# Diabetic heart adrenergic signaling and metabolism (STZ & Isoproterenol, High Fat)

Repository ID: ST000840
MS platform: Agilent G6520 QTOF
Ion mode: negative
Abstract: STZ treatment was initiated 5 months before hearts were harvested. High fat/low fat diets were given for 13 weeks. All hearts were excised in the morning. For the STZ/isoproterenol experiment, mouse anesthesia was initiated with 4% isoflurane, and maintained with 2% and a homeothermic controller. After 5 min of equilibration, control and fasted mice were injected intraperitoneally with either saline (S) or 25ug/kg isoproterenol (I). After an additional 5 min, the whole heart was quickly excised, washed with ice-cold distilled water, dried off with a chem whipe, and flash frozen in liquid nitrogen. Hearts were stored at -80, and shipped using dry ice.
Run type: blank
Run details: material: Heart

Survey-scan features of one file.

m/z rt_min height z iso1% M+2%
666.836 7.89 1.7e3 - - -
542.913 7.89 1.4e3 - - -
795.507 7.91 2.0e3 - - -
841.933 7.91 1.6e3 - - -
990.798 7.91 1.4e3 - - -
552.919 7.92 4.0e3 - - -
552.000 7.92 2.9e3 - - -
896.565 7.92 2.7e3 - - -
516.847 7.92 2.5e3 - - -
838.799 7.92 2.1e3 - - -
686.831 7.92 2.1e3 - - -
904.790 7.92 1.9e3 - - -
722.821 7.92 1.7e3 - - -
1112.948 7.92 1.5e3 - - -
986.727 7.92 1.4e3 - - -
746.820 7.92 1.4e3 - - -
608.963 7.94 4.0e3 - - -
683.558 7.94 3.5e3 - - -
868.843 7.94 2.7e3 - - -
247.977 7.94 2.3e3 - - -
176.029 7.94 2.1e3 - - -
822.829 7.94 2.0e3 - - -
774.819 7.94 1.9e3 - - -
412.885 7.94 1.7e3 - - -
576.966 7.94 1.7e3 - - -
834.763 7.94 1.6e3 - - -
870.774 7.94 1.6e3 - - -
854.790 7.94 1.5e3 - - -
694.830 7.94 1.4e3 - - -
492.889 7.96 4.9e3 - - -
794.506 7.96 4.2e3 - - -
658.532 7.96 1.9e3 - - -
792.789 7.96 1.7e3 - - -
681.882 7.96 1.6e3 - - -
1063.571 7.96 1.4e3 - - -
217.021 7.96 1.4e3 - - -
857.420 7.96 1.4e3 - - -
637.190 7.96 1.4e3 - - -
748.820 7.96 1.4e3 - - -
832.808 7.96 1.4e3 - - -
367.228 7.97 3.6e3 - - -
786.862 7.97 3.4e3 - - -
657.517 7.97 2.1e3 - - -
732.817 7.97 1.7e3 - - -
710.800 7.97 1.4e3 - - -
858.730 7.97 1.4e3 - - -
650.854 7.99 2.2e3 - - -
509.988 7.99 2.1e3 - - -
750.820 7.99 1.7e3 - - -
788.789 7.99 1.7e3 - - -
897.570 7.99 1.6e3 - - -
804.797 7.99 1.6e3 - - -
918.778 7.99 1.5e3 - - -
510.918 8.01 3.1e3 - - -
744.865 8.01 2.9e3 - - -
592.899 8.01 2.7e3 - - -
658.866 8.01 2.7e3 - - -
690.858 8.01 2.7e3 - - -
826.851 8.01 2.6e3 - - -
926.835 8.01 2.2e3 - - -
184.088 8.01 2.1e3 - - -
465.109 8.01 2.0e3 - - -
968.742 8.01 1.4e3 - - -
778.953 8.02 2.7e3 - - -
860.845 8.02 2.5e3 - - -
450.879 8.02 2.4e3 - - -
878.819 8.02 2.1e3 - - -
615.923 8.02 1.8e3 - - -
471.004 8.02 1.7e3 - - -
764.824 8.04 2.1e3 - - -
814.776 8.04 1.8e3 - - -
494.969 8.04 1.5e3 - - -
534.874 8.04 1.5e3 - - -
753.433 8.04 1.3e3 - - -
249.033 8.06 3.4e3 - - -
600.838 8.06 1.8e3 - - -
504.926 8.06 1.5e3 - - -
680.911 8.07 5.8e3 - - -
322.953 8.07 3.7e3 - - -
820.861 8.07 3.2e3 - - -
634.883 8.07 2.9e3 - - -
662.862 8.07 2.8e3 - - -
740.836 8.07 2.4e3 - - -
768.804 8.07 1.9e3 - - -
880.779 8.07 1.7e3 - - -
591.906 8.07 1.5e3 - - -
942.787 8.07 1.4e3 - - -
840.763 8.07 1.4e3 - - -
674.871 8.09 2.3e3 - - -
646.836 8.09 2.1e3 - - -
624.836 8.09 2.1e3 - - -
706.823 8.09 2.0e3 - - -
568.880 8.09 2.0e3 - - -
812.805 8.09 1.8e3 - - -
470.843 8.09 1.8e3 - - -
542.916 8.09 1.6e3 - - -
391.054 8.09 1.6e3 - - -
698.857 8.11 2.4e3 - - -
552.011 8.11 2.4e3 - - -
730.843 8.11 2.2e3 - - -
658.551 8.11 2.1e3 - - -
810.808 8.11 1.9e3 - - -
330.974 8.11 1.7e3 - - -
551.929 8.11 1.7e3 - - -
908.813 8.11 1.6e3 - - -
694.814 8.11 1.6e3 - - -
504.921 8.11 1.5e3 - - -
444.115 8.11 1.5e3 - - -
380.910 8.11 1.4e3 - - -
227.053 8.12 6.1e3 - - -
574.886 8.12 5.8e3 - - -
709.908 8.12 2.2e3 - - -
780.822 8.12 1.9e3 - - -
600.828 8.12 1.7e3 - - -
167.034 8.14 5.0e3 - - -
884.844 8.14 2.4e3 - - -
798.822 8.14 2.2e3 - - -
413.017 8.14 2.1e3 - - -
902.820 8.14 2.0e3 - - -
870.756 8.14 1.5e3 - - -
642.537 8.16 2.1e3 - - -
264.914 8.16 1.6e3 - - -
744.863 8.17 2.3e3 - - -
309.056 8.17 1.8e3 - - -
739.837 8.17 1.5e3 - - -
850.766 8.17 1.4e3 - - -
656.545 8.19 4.3e3 - - -
388.998 8.19 2.4e3 - - -
826.839 8.19 2.0e3 - - -
542.829 8.19 1.7e3 - - -
527.968 8.19 1.4e3 - - -
716.851 8.21 2.9e3 - - -
756.822 8.21 2.3e3 - - -
650.849 8.21 2.1e3 - - -
331.038 8.21 2.0e3 - - -
838.792 8.21 1.9e3 - - -
748.807 8.21 1.6e3 - - -
776.772 8.21 1.5e3 - - -
306.996 8.21 1.5e3 - - -
238.956 8.22 2.4e3 - - -
772.821 8.22 1.9e3 - - -
698.845 8.22 1.9e3 - - -
836.807 8.22 1.9e3 - - -
728.819 8.22 1.9e3 - - -
685.575 8.22 1.7e3 - - -
494.966 8.22 1.6e3 - - -
696.928 8.24 4.3e3 - - -
540.884 8.24 2.6e3 - - -
552.010 8.24 2.0e3 - - -
792.769 8.24 1.4e3 - - -
410.889 8.26 3.9e3 - - -
796.827 8.26 2.8e3 - - -
786.848 8.26 2.4e3 - - -
674.857 8.26 2.3e3 - - -
690.960 8.26 2.2e3 - - -
247.978 8.26 1.8e3 - - -
615.931 8.26 1.7e3 - - -
788.784 8.26 1.6e3 - - -
224.993 8.26 1.5e3 - - -
495.033 8.26 1.5e3 - - -
810.767 8.26 1.4e3 - - -
310.922 8.26 1.4e3 - - -
592.892 8.27 2.8e3 - - -
670.799 8.27 1.6e3 - - -
722.812 8.27 1.5e3 - - -
714.888 8.29 3.4e3 - - -
622.871 8.29 3.0e3 - - -
568.869 8.29 2.5e3 - - -
566.953 8.29 2.5e3 - - -
708.797 8.29 1.7e3 - - -
841.935 8.29 1.6e3 - - -
856.756 8.29 1.6e3 - - -
680.906 8.31 4.9e3 - - -
575.965 8.31 2.1e3 - - -
657.547 8.31 2.0e3 - - -
422.839 8.31 1.4e3 - - -
820.843 8.32 2.7e3 - - -
486.953 8.32 2.7e3 - - -
592.884 8.32 2.6e3 - - -
756.810 8.32 2.1e3 - - -
331.033 8.32 2.1e3 - - -
868.822 8.32 1.9e3 - - -
832.758 8.32 1.4e3 - - -
470.924 8.34 4.5e3 - - -
388.996 8.34 2.0e3 - - -
470.841 8.34 1.9e3 - - -
117.969 8.34 1.9e3 - - -
709.892 8.34 1.8e3 - - -
820.529 8.34 1.5e3 - - -
657.972 8.34 1.4e3 - - -
306.924 8.36 5.0e3 - - -
568.860 8.36 2.7e3 - - -
528.958 8.36 2.7e3 - - -
819.538 8.36 1.9e3 - - -
584.833 8.36 1.9e3 - - -
551.922 8.36 1.8e3 - - -
748.793 8.36 1.6e3 - - -
404.953 8.37 3.4e3 - - -
246.886 8.37 2.7e3 - - -
474.918 8.37 2.5e3 - - -
730.830 8.37 2.1e3 - - -
812.795 8.37 1.8e3 - - -
880.771 8.37 1.7e3 - - -
750.778 8.37 1.7e3 - - -
792.753 8.37 1.6e3 - - -
856.745 8.37 1.5e3 - - -
959.942 8.37 1.5e3 - - -
566.875 8.39 4.1e3 - - -
716.840 8.39 2.7e3 - - -
634.872 8.39 2.7e3 - - -
683.572 8.39 2.4e3 - - -
183.954 8.39 1.6e3 - - -
451.967 8.39 1.4e3 - - -
991.908 8.39 1.4e3 - - -
428.914 8.41 2.4e3 - - -
504.923 8.41 2.1e3 - - -
844.568 8.41 1.9e3 - - -
902.789 8.41 1.7e3 - - -
574.459 8.42 2.6e3 - - -
215.028 8.42 2.5e3 - - -
704.852 8.42 2.3e3 - - -
666.814 8.42 1.8e3 - - -
710.786 8.42 1.4e3 - - -
486.872 8.44 2.8e3 - - -
624.826 8.44 2.2e3 - - -
200.961 8.44 1.7e3 - - -
626.820 8.44 1.7e3 - - -
790.759 8.44 1.5e3 - - -
364.961 8.45 4.6e3 - - -
959.935 8.45 1.5e3 - - -
368.877 8.45 1.4e3 - - -
842.566 8.47 5.6e3 - - -
528.880 8.47 3.8e3 - - -
410.888 8.47 3.7e3 - - -
552.925 8.47 3.6e3 - - -
181.957 8.47 3.5e3 - - -
638.897 8.47 3.0e3 - - -
786.850 8.47 2.1e3 - - -
668.811 8.47 2.0e3 - - -
730.820 8.47 1.9e3 - - -
309.064 8.47 1.7e3 - - -
387.931 8.47 1.7e3 - - -
812.786 8.47 1.7e3 - - -
224.014 8.47 1.4e3 - - -
388.924 8.49 5.4e3 - - -
550.843 8.49 3.6e3 - - -
426.835 8.49 1.5e3 - - -
573.464 8.50 2.6e3 - - -
575.971 8.50 2.2e3 - - -
682.811 8.50 2.0e3 - - -
798.792 8.50 1.9e3 - - -
706.795 8.50 1.7e3 - - -
690.955 8.50 1.7e3 - - -
898.583 8.50 1.4e3 - - -
306.841 8.50 1.4e3 - - -
156.019 8.52 3.9e3 - - -
738.861 8.52 3.2e3 - - -
215.033 8.52 2.2e3 - - -
74.020 8.52 2.1e3 - - -
658.839 8.52 2.1e3 - - -
814.773 8.52 1.8e3 - - -
564.830 8.52 1.6e3 - - -
832.744 8.52 1.4e3 - - -
1006.568 8.52 1.4e3 - - -
904.735 8.52 1.4e3 - - -
930.608 8.52 1.4e3 - - -
574.885 8.54 4.9e3 - - -
843.570 8.54 3.4e3 1 61 -
844.862 8.54 2.1e3 - - -
504.920 8.54 2.1e3 - - -
774.779 8.54 2.0e3 - - -
822.786 8.54 1.8e3 - - -
750.758 8.54 1.7e3 - - -
258.918 8.54 1.5e3 - - -
846.723 8.54 1.5e3 - - -
906.627 8.54 1.4e3 - - -
526.884 8.55 5.3e3 - - -
460.913 8.55 3.1e3 - - -
610.845 8.55 2.6e3 - - -
886.546 8.55 2.5e3 - - -
778.834 8.55 2.2e3 - - -
634.920 8.55 2.1e3 - - -
698.834 8.55 1.8e3 - - -
644.798 8.55 1.8e3 - - -
445.967 8.55 1.4e3 - - -
446.961 8.57 3.7e3 - - -
650.831 8.57 2.2e3 - - -
778.951 8.57 1.6e3 - - -
666.919 8.57 1.6e3 - - -
866.592 8.57 1.4e3 - - -
484.875 8.59 3.8e3 - - -
648.857 8.59 3.0e3 - - -
738.851 8.59 3.0e3 - - -
843.571 8.59 3.0e3 - - -
544.827 8.59 2.0e3 - - -
709.901 8.59 1.9e3 - - -
610.961 8.59 1.7e3 - - -
602.790 8.59 1.5e3 - - -
502.921 8.60 3.3e3 - - -
624.818 8.60 2.3e3 - - -
494.880 8.60 2.0e3 - - -
708.795 8.60 1.8e3 - - -
533.951 8.60 1.4e3 - - -
590.920 8.62 5.0e3 - - -
566.868 8.62 3.3e3 - - -
752.758 8.62 1.4e3 - - -
224.923 8.64 3.3e3 - - -
282.961 8.64 3.1e3 - - -
236.009 8.64 2.6e3 - - -
380.921 8.64 2.3e3 - - -
754.841 8.64 2.1e3 - - -
586.915 8.64 1.7e3 - - -
492.806 8.64 1.5e3 - - -
392.969 8.64 1.5e3 - - -
444.884 8.65 4.9e3 - - -
198.964 8.65 4.7e3 - - -
446.880 8.65 3.7e3 - - -
320.875 8.65 2.0e3 - - -
838.755 8.65 1.6e3 - - -
726.759 8.65 1.4e3 - - -
590.911 8.67 4.5e3 - - -
608.870 8.67 3.7e3 - - -
592.884 8.67 2.4e3 - - -
474.930 8.67 2.3e3 - - -
983.960 8.67 1.7e3 - - -
812.751 8.67 1.7e3 - - -
405.068 8.67 1.6e3 - - -
670.788 8.67 1.6e3 - - -
790.733 8.67 1.5e3 - - -
566.874 8.69 3.5e3 - - -
402.874 8.69 2.6e3 - - -
445.973 8.69 1.6e3 - - -
886.567 8.69 1.6e3 - - -
1006.540 8.69 1.4e3 - - -
230.053 8.70 3.1e3 - - -
568.863 8.70 2.7e3 - - -
584.919 8.70 2.4e3 - - -
774.774 8.70 1.9e3 - - -
708.780 8.70 1.8e3 - - -
427.984 8.70 1.4e3 - - -
856.715 8.70 1.4e3 - - -
474.917 8.72 2.1e3 - - -
270.943 8.72 2.1e3 - - -
732.787 8.72 1.8e3 - - -
730.800 8.72 1.7e3 - - -
200.963 8.72 1.7e3 - - -
872.678 8.72 1.6e3 - - -
744.791 8.72 1.5e3 - - -
1112.951 8.72 1.4e3 - - -
646.784 8.72 1.4e3 - - -
552.838 8.74 2.6e3 - - -
626.803 8.74 2.0e3 - - -
766.732 8.74 1.4e3 - - -
542.828 8.75 2.3e3 - - -
128.027 8.75 2.1e3 - - -
346.005 8.75 2.0e3 - - -
438.999 8.75 1.6e3 - - -
556.904 8.77 3.0e3 - - -
844.565 8.77 2.1e3 - - -
612.777 8.77 1.7e3 - - -
982.537 8.77 1.6e3 - - -
522.980 8.77 1.6e3 - - -
526.880 8.79 4.9e3 - - -
598.930 8.79 3.8e3 - - -
750.746 8.79 1.8e3 - - -
861.530 8.80 2.6e3 - - -
468.844 8.80 2.6e3 - - -
638.871 8.80 2.2e3 - - -
592.871 8.80 2.0e3 - - -
650.819 8.80 1.9e3 - - -
392.909 8.80 1.9e3 - - -
844.579 8.80 1.9e3 - - -
820.828 8.80 1.7e3 - - -
720.836 8.80 1.6e3 - - -
277.061 8.80 1.6e3 - - -
516.842 8.80 1.6e3 - - -
959.944 8.80 1.5e3 - - -
610.788 8.82 2.4e3 - - -
610.876 8.82 2.3e3 - - -
634.921 8.82 2.1e3 - - -
668.786 8.82 2.0e3 - - -
387.933 8.82 1.5e3 - - -
462.915 8.84 2.3e3 - - -
392.971 8.84 1.8e3 - - -
388.991 8.84 1.8e3 - - -
718.723 8.84 1.5e3 - - -
470.995 8.84 1.4e3 - - -
562.873 8.84 1.4e3 - - -
566.862 8.85 3.4e3 - - -
526.799 8.85 1.9e3 - - -
772.759 8.85 1.8e3 - - -
843.582 8.89 2.3e3 - - -
776.676 8.89 1.4e3 - - -
954.562 8.89 1.4e3 - - -
296.913 8.90 4.5e3 - - -
176.002 8.90 3.6e3 - - -
417.018 8.90 2.8e3 - - -
924.575 8.90 1.7e3 - - -
228.913 8.90 1.5e3 - - -
252.953 8.90 1.5e3 - - -
